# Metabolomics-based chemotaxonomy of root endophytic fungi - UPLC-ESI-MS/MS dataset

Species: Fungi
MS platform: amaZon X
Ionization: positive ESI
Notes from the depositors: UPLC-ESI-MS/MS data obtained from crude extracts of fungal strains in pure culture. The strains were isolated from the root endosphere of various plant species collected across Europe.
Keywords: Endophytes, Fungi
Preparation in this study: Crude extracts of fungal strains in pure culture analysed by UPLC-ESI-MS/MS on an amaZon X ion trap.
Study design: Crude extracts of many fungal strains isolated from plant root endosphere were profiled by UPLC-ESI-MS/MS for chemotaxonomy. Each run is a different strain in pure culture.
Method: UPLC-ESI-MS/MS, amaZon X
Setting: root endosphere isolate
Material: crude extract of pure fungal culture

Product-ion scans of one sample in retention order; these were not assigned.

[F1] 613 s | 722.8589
235.0015   2%
247.0638   3%
271.0967   3%
291.0775   27%
317.1311   5%
334.9692   9%
353.0574   5%
396.9404   2%
422.7525   3%
441.1074   3%
529.1899   5%
579.1788   4%
618.4294   3%
661.3873   5%
704.0917   3%
704.8303   3%
705.3806   100%
706.4126   30%

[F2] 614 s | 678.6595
247.0971   4%
291.0717   19%
292.1271   3%
298.9872   3%
308.9937   3%
310.9655   3%
334.8425   3%
335.0595   5%
441.1320   3%
529.2258   5%
535.1722   5%
573.2648   5%
574.4191   3%
617.2700   4%
659.1422   16%
660.1682   9%
661.3453   100%
662.3265   19%

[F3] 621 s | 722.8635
247.1073   3%
265.0634   4%
278.9922   4%
291.0869   16%
299.0407   5%
308.9843   4%
335.0153   14%
379.0363   4%
397.0764   4%
469.1550   5%
573.3103   3%
579.1785   8%
661.3976   5%
702.2535   3%
703.1501   4%
704.2997   5%
705.3632   100%
706.3939   21%

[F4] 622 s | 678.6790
247.0619   3%
279.0328   3%
291.0779   16%
308.9742   7%
335.0128   9%
482.9505   13%
535.1472   8%
536.1881   4%
573.3124   5%
617.3637   7%
641.0983   7%
643.1538   9%
658.2225   9%
659.1550   38%
660.1546   11%
660.7471   8%
661.3120   100%
662.3371   22%

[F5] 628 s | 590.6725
177.0057   3%
234.9037   3%
283.0040   3%
291.0521   13%
292.0573   3%
317.0008   2%
334.9776   3%
336.0091   3%
340.9539   2%
361.1510   2%
376.8645   3%
447.0341   14%
485.1158   7%
529.2960   3%
573.2600   100%
574.2278   29%

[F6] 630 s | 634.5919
177.0219   4%
234.9650   3%
291.0683   10%
308.9428   3%
317.0893   3%
334.8836   6%
335.1395   4%
491.0638   9%
520.2551   4%
521.1632   2%
529.1996   7%
558.9521   5%
589.1495   3%
615.1333   11%
616.1931   5%
616.7512   3%
617.3159   100%
618.3245   24%

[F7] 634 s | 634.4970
239.0531   9%
291.1050   32%
334.9883   10%
375.8412   7%
447.0846   8%
491.0318   15%
492.1382   7%
508.0184   8%
576.0692   56%
577.0684   17%
578.0638   6%
591.7720   8%
614.3727   17%
615.0163   8%
615.2700   6%
616.2803   8%
617.2936   100%
618.2983   13%

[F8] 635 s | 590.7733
240.1914   6%
272.8342   6%
291.1423   6%
340.9197   5%
376.8859   55%
377.9521   12%
386.9290   5%
446.8274   8%
447.0650   9%
448.0006   6%
502.9551   10%
503.9995   6%
505.0634   14%
557.0892   6%
571.0215   6%
571.8480   7%
573.2389   100%
574.2231   22%

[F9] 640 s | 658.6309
282.0223   5%
285.1038   2%
337.9602   3%
373.9355   2%
411.9561   4%
566.2896   2%
567.3262   2%
568.1882   2%
582.2593   3%
584.3160   85%
585.3033   18%
610.1589   3%
638.3842   10%
639.2269   4%
639.5541   6%
640.3235   100%
641.3231   45%

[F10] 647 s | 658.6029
459.0613   6%
481.0029   6%
482.9059   7%
544.9280   6%
581.2721   8%
582.9594   5%
584.3568   13%
613.3286   5%
614.5677   7%
623.0607   8%
638.3277   10%
639.1499   18%
640.2911   15%
640.5023   5%
641.1076   100%
641.3577   22%
642.1108   15%
642.3489   8%

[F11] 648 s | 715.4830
243.7740   9%
457.7422   8%
501.2737   10%
506.9008   8%
512.9908   100%
514.1049   27%
539.9843   7%
639.1384   10%
663.1313   10%
669.3347   10%
683.1307   29%
695.1655   27%
695.3606   8%
696.0661   10%
697.1167   36%
698.1612   21%
699.3478   14%
713.4214   8%

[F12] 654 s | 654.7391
292.9792   8%
295.0003   20%
308.9909   28%
318.9538   14%
320.9757   13%
336.9329   24%
337.9952   6%
338.9827   8%
362.0162   9%
379.9722   40%
380.9521   8%
397.9853   42%
398.9839   7%
484.2552   9%
618.3209   28%
619.3355   13%
636.3316   100%
637.3625   36%

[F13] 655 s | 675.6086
316.8655   3%
336.9315   3%
349.9590   4%
360.9879   7%
419.8801   4%
449.0027   4%
474.1074   4%
497.9778   4%
601.0712   9%
619.0546   6%
629.2557   4%
632.1871   3%
639.1115   5%
655.2431   18%
656.3771   5%
657.1421   100%
658.1464   42%
659.0866   5%

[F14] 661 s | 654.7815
292.9132   20%
295.0215   12%
308.8857   16%
320.9709   34%
335.9625   14%
336.8715   16%
338.0196   12%
338.8806   13%
377.0393   13%
379.9899   33%
397.9763   53%
618.1213   13%
618.3984   44%
634.3652   13%
635.1993   12%
636.4144   95%
637.3000   100%
638.1468   12%

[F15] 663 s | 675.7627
336.9048   10%
376.1782   10%
380.9816   14%
382.0502   11%
393.9608   11%
412.0376   21%
420.9911   10%
454.9683   21%
503.1611   13%
512.9598   11%
585.4019   10%
619.1868   11%
639.0417   13%
655.1628   15%
656.1096   17%
657.1091   100%
658.1384   52%
659.1629   21%

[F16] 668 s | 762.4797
266.9120   12%
331.0280   6%
331.9403   14%
332.9930   7%
334.0173   100%
334.9907   60%
376.0111   6%
378.0245   36%
405.9369   7%
407.9725   99%
577.4971   8%
670.3474   6%
742.1427   8%
743.2651   7%
743.9987   13%
744.4275   43%
745.3429   6%
745.5425   6%

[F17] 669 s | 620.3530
243.1174   22%
350.2092   20%
375.9979   23%
380.8560   34%
382.1148   29%
467.9613   21%
475.7038   21%
532.9808   65%
537.2044   22%
538.8978   23%
547.1155   22%
557.9291   21%
576.9910   23%
600.1795   100%
601.2726   99%
601.4583   53%
601.5732   21%
602.4117   44%

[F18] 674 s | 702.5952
271.0686   10%
314.9955   20%
331.9483   15%
333.0517   8%
352.9636   7%
376.9003   7%
396.8571   11%
496.9742   6%
497.9828   17%
499.0067   6%
502.8595   6%
503.1176   32%
641.4321   6%
682.6588   20%
683.6141   7%
684.6722   15%
685.3966   100%
686.3416   16%

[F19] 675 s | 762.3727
318.9429   41%
333.9350   63%
334.9738   65%
337.0503   26%
377.9924   33%
400.9719   28%
408.0859   90%
529.0671   31%
575.5166   53%
577.2883   30%
678.1982   50%
716.2498   27%
726.1706   29%
728.2405   32%
742.4678   27%
743.3739   92%
743.9519   27%
744.4213   100%

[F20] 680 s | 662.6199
218.0064   16%
309.0104   5%
336.0023   100%
336.9933   25%
353.9963   8%
449.1104   30%
450.1135   6%
467.1331   5%
499.2050   6%
543.2899   99%
544.2804   38%
549.1984   91%
550.2184   16%
551.1980   13%
607.3144   8%
642.0826   9%
643.1700   18%
645.1985   5%

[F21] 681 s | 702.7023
362.8664   32%
408.9320   20%
415.0228   19%
485.8392   20%
577.2717   19%
621.3184   21%
629.0208   31%
641.3477   23%
650.3244   18%
665.3373   18%
671.1397   42%
682.2110   24%
682.6794   100%
683.1726   59%
683.5817   34%
684.6392   21%
685.1939   63%
686.2579   29%

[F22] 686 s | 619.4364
254.9592   6%
256.9068   5%
321.0097   7%
380.9836   11%
422.0535   6%
499.2097   100%
500.1671   26%
534.8657   6%
539.3088   6%
540.3473   6%
541.3365   7%
578.1954   7%
583.2482   10%
588.1218   13%
599.2589   30%
600.0774   9%
601.1954   7%
602.2598   9%

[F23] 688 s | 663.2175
308.9335   5%
336.9255   9%
339.0624   5%
449.1055   5%
485.0071   5%
495.2006   12%
499.2563   6%
543.3028   100%
544.2739   25%
549.1330   7%
551.2056   32%
552.2609   5%
607.3584   17%
615.0935   11%
627.0627   5%
643.0933   62%
644.1429   36%
645.1177   17%

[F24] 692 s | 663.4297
324.9491   18%
428.9025   38%
429.7874   22%
485.0153   53%
485.9014   21%
495.1607   30%
496.2151   19%
543.2800   51%
549.0993   18%
551.1782   47%
552.2275   16%
607.1917   85%
608.0617   40%
627.4005   17%
637.1571   17%
643.1483   100%
644.1217   65%
645.1558   40%

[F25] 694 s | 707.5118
283.1280   43%
374.6505   17%
485.9880   36%
580.2793   19%
587.3921   100%
607.2504   40%
646.2581   19%
663.3688   19%
664.3105   35%
665.0925   19%
670.4051   22%
671.1699   42%
687.1871   35%
688.3552   41%
689.1375   34%
690.0807   26%
690.3019   30%
696.2733   29%

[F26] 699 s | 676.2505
328.9009   24%
335.9585   27%
390.9730   23%
393.0594   20%
463.1168   18%
481.1698   25%
482.1834   23%
563.2086   26%
581.2092   21%
597.1638   27%
601.1060   45%
603.0575   21%
641.1190   27%
657.1447   100%
657.4879   33%
658.1277   37%
658.5436   29%
659.0786   44%

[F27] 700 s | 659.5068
243.0533   9%
318.9151   13%
323.1509   8%
375.0502   5%
377.1339   6%
421.0538   6%
438.8968   6%
456.9819   10%
459.0876   8%
497.2094   6%
539.1158   6%
599.1573   7%
601.0052   7%
640.6077   12%
641.1340   100%
642.0439   40%
642.5427   7%
643.2431   10%

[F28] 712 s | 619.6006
437.0441   4%
485.0639   11%
601.2249   100%
602.1774   37%
603.2469   12%

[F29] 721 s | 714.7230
310.0263   7%
313.1234   5%
366.0649   4%
431.1665   4%
433.1153   3%
622.1837   2%
622.4021   4%
623.4528   5%
640.4199   76%
641.3948   23%
666.2961   3%
694.0753   2%
694.4847   14%
695.4630   6%
696.4143   100%
697.4266   34%

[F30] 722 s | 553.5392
176.9283   10%
184.0162   10%
371.0850   12%
372.9562   16%
389.0217   13%
393.1155   10%
402.9665   10%
418.9640   100%
422.9797   10%
425.2098   14%
444.2717   9%
465.1378   13%
482.9910   9%
495.1311   10%
517.1296   14%
534.0294   11%
536.4566   14%
537.1704   16%

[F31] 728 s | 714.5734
303.8648   5%
309.9969   6%
311.0168   2%
313.0720   2%
366.0333   6%
431.1362   6%
433.1113   13%
435.0865   3%
455.1212   2%
622.2430   4%
623.2836   5%
640.3971   85%
641.3821   25%
666.3496   5%
694.4240   11%
695.3540   5%
696.4023   100%
697.4070   30%

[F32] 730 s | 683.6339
353.1088   16%
376.8911   100%
377.8945   21%
382.0077   6%
428.8686   6%
481.0092   9%
609.1175   9%
609.4783   6%
621.1508   8%
627.1161   17%
637.2231   7%
639.0663   11%
640.2500   6%
663.3528   5%
664.4315   10%
665.2072   82%
666.1562   33%
666.6060   39%

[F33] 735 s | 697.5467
313.1698   23%
354.8547   80%
356.8961   27%
418.9527   32%
561.1444   22%
563.2631   51%
610.0845   25%
637.3762   100%
638.3504   28%
640.4703   45%
650.8745   24%
652.0540   21%
661.3373   19%
663.2310   26%
677.2830   45%
679.3470   79%
680.5957   43%
695.2589   23%

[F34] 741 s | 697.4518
418.9650   39%
428.9119   72%
482.0729   41%
564.1951   33%
623.2819   31%
637.3827   73%
638.3646   69%
640.3748   44%
653.7762   35%
660.3668   46%
664.2076   82%
677.2709   100%
678.2505   33%
678.8934   39%
679.3216   46%
680.4645   77%
680.6647   74%
695.5986   100%

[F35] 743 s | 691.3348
217.9672   8%
231.9896   12%
235.8915   8%
251.0608   7%
281.8542   18%
336.0103   52%
336.9571   8%
350.0136   88%
351.0166   25%
368.0401   16%
377.1555   38%
393.1193   15%
463.0540   29%
563.2686   100%
564.1680   18%
577.2420   55%
578.1922   14%
646.3502   9%

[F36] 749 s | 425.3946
149.0212   21%
175.0910   15%
177.1437   18%
187.0035   23%
189.0349   19%
201.0933   25%
214.9681   29%
231.0839   22%
235.1012   17%
257.1450   36%
285.0919   36%
295.0899   19%
313.0501   16%
337.9861   18%
339.1632   19%
355.0972   15%
379.0649   100%
407.2450   44%

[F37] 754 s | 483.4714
150.8653   7%
151.9905   6%
226.9168   100%
227.8743   5%
228.9005   25%
272.1467   11%
273.1132   5%
301.1468   5%
358.9592   5%
365.9281   11%
400.0374   6%
411.1473   6%
441.1780   7%
449.0235   5%
460.5222   5%
464.2092   8%
464.8042   7%
465.1754   33%

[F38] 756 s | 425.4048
161.2092   22%
162.8967   14%
175.0533   17%
177.0526   15%
205.1170   21%
215.0910   14%
217.0527   36%
257.1120   36%
281.0736   24%
294.9421   17%
295.1686   40%
296.0695   16%
298.0217   15%
313.0363   58%
383.9308   30%
395.1467   19%
406.2274   23%
407.1638   100%

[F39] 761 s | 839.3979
360.8670   21%
376.8823   12%
378.8841   35%
379.9151   10%
380.9154   66%
381.9578   19%
477.1207   9%
479.2121   43%
480.1805   14%
481.2060   100%
482.1524   21%
483.2221   11%
499.2104   76%
500.2578   17%
755.4276   12%
819.4120   37%
820.3838   14%
821.5460   12%

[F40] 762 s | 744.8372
289.0717   31%
463.0343   30%
465.0018   42%
489.1486   70%
506.0218   38%
579.3358   36%
641.0457   37%
641.2637   32%
661.0479   31%
697.2883   100%
698.0128   33%
698.2256   73%
699.1531   73%
702.1676   33%
725.3909   43%
726.7117   37%
727.4783   33%
727.7313   30%

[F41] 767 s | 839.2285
376.9534   47%
377.8933   18%
378.9425   18%
380.9403   61%
381.9898   12%
479.2163   15%
480.1905   10%
481.2140   100%
482.1879   27%
483.2360   28%
484.2279   10%
499.2279   49%
500.1768   8%
501.2923   11%
818.5474   9%
819.4943   21%
820.3784   11%
821.4990   11%

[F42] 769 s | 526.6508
256.1333   8%
268.1069   5%
269.2029   6%
270.1661   39%
283.1224   33%
284.1012   6%
301.2406   5%
327.0410   17%
366.0273   15%
404.0833   5%
442.2405   5%
463.1768   15%
464.1377   100%
465.1876   17%
479.1273   7%
507.2617   10%
508.0785   8%
508.9598   7%

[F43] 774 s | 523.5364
365.1290   16%
366.0679   4%
381.1082   3%
382.2567   2%
403.0962   18%
463.1191   100%
464.1137   19%
465.1854   4%

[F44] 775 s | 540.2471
150.9737   6%
249.0537   3%
255.0530   5%
256.1533   68%
257.0993   14%
257.2559   4%
258.1781   4%
283.1920   29%
284.2175   43%
285.1451   9%
307.0580   4%
311.1766   100%
312.1671   15%
327.0554   7%
406.9914   4%
421.0873   5%
466.1781   5%
523.3275   4%

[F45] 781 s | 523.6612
168.8055   12%
176.9311   17%
188.9377   18%
257.0520   19%
270.0413   14%
282.9474   25%
295.0828   16%
300.8330   15%
301.1152   18%
339.0586   100%
382.1784   25%
450.8021   16%
451.1448   54%
463.1017   61%
464.1144   18%
473.2723   17%
506.5220   13%
507.2748   51%

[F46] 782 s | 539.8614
177.1469   18%
194.9872   25%
256.1936   72%
257.1671   25%
282.1696   16%
283.2000   33%
284.1561   60%
311.1180   100%
312.0477   30%
352.1469   27%
377.1154   18%
394.1785   21%
509.1281   21%
516.4289   20%
520.3639   32%
521.1871   27%
522.2888   24%
538.2405   16%

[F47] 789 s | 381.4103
159.1147   31%
160.8074   32%
224.9279   41%
241.1478   59%
269.0219   100%

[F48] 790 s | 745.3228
341.2000   7%
387.0847   20%
565.0331   2%
565.3380   2%
566.2539   100%
566.7158   31%
567.2860   3%
725.3970   2%

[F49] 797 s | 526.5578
270.1407   100%
271.1809   17%
282.1810   12%
283.2186   3%
300.1131   17%
301.0956   6%
327.0116   3%
465.2408   3%
507.2539   20%
508.3510   14%

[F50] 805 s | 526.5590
270.1858   100%
271.1295   24%
282.0546   8%
283.0184   12%
300.1773   33%
313.2278   7%
326.9792   5%
365.9593   5%
393.2716   4%
467.1779   4%
484.8345   4%
507.0118   8%
507.2937   5%
508.1917   4%
508.4244   6%
509.0763   4%
509.8977   5%
521.8034   4%

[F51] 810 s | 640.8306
255.0529   8%
283.1224   100%
284.2614   10%
299.0212   6%
310.9282   10%
311.2999   7%
331.0844   7%
363.2404   8%
466.3973   8%
496.3347   6%
522.2286   7%
567.2601   9%
573.1389   8%
592.7413   7%
596.6169   9%
620.5505   10%
623.1163   10%
639.2763   7%

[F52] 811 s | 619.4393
300.1101   33%
307.0574   56%
311.0777   36%
316.8654   31%
330.9594   28%
361.1639   35%
362.9552   100%
461.1693   61%
469.1465   41%
489.1217   32%
574.6482   32%
599.1821   55%
599.6198   86%
600.3040   35%
601.2748   36%
601.5709   51%
603.1868   40%
617.4222   32%

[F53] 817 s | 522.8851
268.1830   7%
270.1750   73%
271.2427   15%
298.2099   100%
299.2037   21%
300.1965   2%
425.1779   3%
426.1513   3%
440.9194   2%

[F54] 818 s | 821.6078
242.9194   4%
360.9132   33%
361.9303   6%
376.9332   2%
378.9507   100%
379.9567   16%
465.2053   6%
483.2094   9%
639.2864   2%
785.5078   2%
803.4879   12%
804.4266   5%
816.0885   2%

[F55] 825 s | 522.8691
150.9904   11%
171.0529   11%
270.1922   93%
271.2169   34%
298.2198   100%
299.2391   20%
305.9592   10%
356.9906   8%
362.9902   7%
426.1652   49%
427.2411   9%
443.1407   15%
444.1910   22%
475.3794   10%
480.0221   9%
492.2408   9%
496.5851   7%
520.3564   15%

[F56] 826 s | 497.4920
232.9968   11%
244.0844   12%
253.1787   22%
282.9752   19%
319.0217   18%
326.9594   10%
329.2411   29%
355.1161   10%
400.3655   17%
429.0400   23%
435.0841   11%
438.0569   18%
449.3661   24%
465.1399   100%
477.1779   25%
478.2443   11%
480.0879   23%
480.2697   11%

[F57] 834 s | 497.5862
151.0002   32%
239.0222   19%
261.9280   46%
283.0168   100%
314.8659   43%
354.9664   19%
357.0538   36%
397.2413   16%
397.9638   19%
429.0533   20%
442.0254   22%
453.1554   20%
463.3035   24%
465.1168   43%
466.1613   48%
477.0862   52%
478.9818   66%
479.2952   81%

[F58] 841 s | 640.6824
227.0499   38%
247.0716   31%
283.1644   54%
291.0401   100%
292.0926   26%
334.9249   22%
358.9951   84%
429.1199   54%
430.0855   22%
516.6257   31%
521.4355   30%
561.2454   28%
594.0150   21%
604.6226   48%
605.3356   85%
621.2341   23%
623.2009   40%
625.7971   25%

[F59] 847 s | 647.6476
262.9930   15%
284.9533   6%
391.0466   3%
418.9776   73%
420.0022   11%
459.0619   7%
463.1393   7%
465.1300   6%
513.1792   100%
514.1980   16%
515.3533   3%
559.2089   7%
626.3062   8%
627.2330   5%
641.5204   7%
642.4069   5%
643.3295   3%
645.4061   10%

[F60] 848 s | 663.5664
335.9979   31%
355.8669   18%
385.9592   16%
405.1569   20%
489.1713   28%
495.1770   61%
501.0843   21%
532.2880   14%
549.2074   30%
551.1614   100%
552.1949   28%
607.3226   56%
608.2464   21%
644.5197   15%
645.5324   20%
646.9596   20%
661.4448   14%
662.0542   13%

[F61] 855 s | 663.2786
284.1291   18%
336.0117   22%
404.9826   23%
435.0230   16%
450.0474   14%
461.0843   14%
463.1175   18%
549.1542   26%
551.1749   100%
552.2605   17%
607.2108   15%
608.3156   15%
643.4126   26%
644.2315   24%
645.3161   24%
645.4899   15%
646.4905   16%
661.4006   19%

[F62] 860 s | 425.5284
159.0543   25%
175.0218   22%
187.0294   46%
195.1470   15%
203.0118   15%
217.1005   21%
229.0508   41%
229.8970   15%
232.0529   16%
259.0743   26%
269.1781   16%
297.0219   38%
327.9910   26%
337.1586   29%
381.0602   19%
407.1446   100%
408.0984   20%
408.2824   15%

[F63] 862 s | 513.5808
143.9007   42%
227.9909   40%
230.2177   27%
256.8082   35%
284.9905   57%
327.0533   100%
367.1685   35%
411.4906   83%
422.1780   44%
437.9596   52%
438.3111   21%
441.2404   26%
471.1467   65%
471.9599   32%
494.9944   67%
496.1028   71%
497.2095   37%
511.2779   46%

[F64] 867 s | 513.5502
202.8955   10%
228.0337   18%
256.0306   49%
283.0829   95%
283.2668   100%
326.9958   67%
328.8641   10%
390.1468   24%
410.9285   29%
426.0512   15%
429.9229   8%
439.0797   9%
466.1474   17%
466.3876   39%
467.0530   40%
494.9376   48%
495.1524   78%
511.2410   30%

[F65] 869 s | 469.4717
174.8694   27%
203.9279   30%
210.0521   5%
249.8649   16%
283.1464   100%
336.9903   16%
384.1778   16%
400.9909   25%
409.3645   9%
422.1161   55%
433.3328   9%
451.1828   50%
452.1465   4%

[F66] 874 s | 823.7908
276.8967   4%
362.9841   14%
363.9279   8%
376.9248   31%
377.9548   21%
378.9284   12%
380.6533   9%
380.9264   100%
382.0438   8%
448.1155   9%
465.2336   73%
466.1765   18%
483.1623   38%
509.2440   10%
563.2535   5%
744.0543   6%
773.4911   5%
776.1861   7%

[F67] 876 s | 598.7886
212.9591   38%
241.0530   52%
275.0218   54%
329.0882   37%
343.0279   39%
371.1967   55%
372.3030   60%
384.1935   47%
418.9282   55%
461.2095   76%
499.0529   86%
516.2091   45%
530.3656   40%
531.1615   100%
550.7449   70%
579.2870   99%
580.3193   43%
593.2106   48%

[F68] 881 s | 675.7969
311.9904   7%
335.0481   8%
336.0963   11%
388.9691   85%
389.9927   28%
391.0307   14%
419.0476   51%
419.8982   12%
436.9716   12%
503.7416   9%
528.2716   5%
541.2279   100%
542.2560   27%
645.3610   8%
646.4351   6%
656.5493   5%
657.3654   54%
658.1862   11%

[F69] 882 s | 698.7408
383.0103   4%
384.6921   5%
385.1407   52%
386.1015   5%
499.0876   3%
501.2189   100%
502.1966   25%
515.2031   5%
517.1957   9%
518.6812   3%
519.2247   49%
520.1929   9%
533.2445   4%
593.3864   5%
635.3808   3%
652.8978   4%
653.3641   32%
654.3789   9%

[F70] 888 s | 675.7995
335.0183   26%
388.9795   63%
389.9540   16%
390.8551   14%
391.0653   12%
398.9749   19%
418.9699   19%
489.1157   13%
498.2408   14%
540.7125   15%
541.2335   100%
542.3173   32%
545.2391   15%
555.3658   58%
563.3247   13%
565.1171   16%
656.4219   13%
657.3486   18%

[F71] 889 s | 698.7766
384.6565   11%
385.1223   70%
386.0447   20%
501.0972   100%
502.1874   23%
519.1876   56%
520.2568   13%
542.2166   11%
553.2717   12%
580.3046   27%
593.3767   13%
595.3687   31%
596.4243   11%
605.8344   18%
637.5001   46%
652.9796   14%
653.3875   73%
654.4311   15%

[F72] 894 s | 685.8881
228.9592   48%
271.0526   25%
331.0229   100%
404.9898   21%
453.0529   34%
515.2217   36%
532.3657   70%
557.3036   52%
640.4904   43%
653.3547   49%
654.3031   40%
658.4285   22%
665.3970   35%
666.3657   26%
667.6509   30%
669.2404   82%
683.3358   37%
683.5219   49%

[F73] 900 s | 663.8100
495.1520   37%
496.1578   20%
551.2506   90%
552.2212   31%
607.3246   100%
608.2766   26%

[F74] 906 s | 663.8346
495.1725   37%
496.1283   22%
551.2371   94%
552.2155   36%
607.3436   100%
608.3024   29%
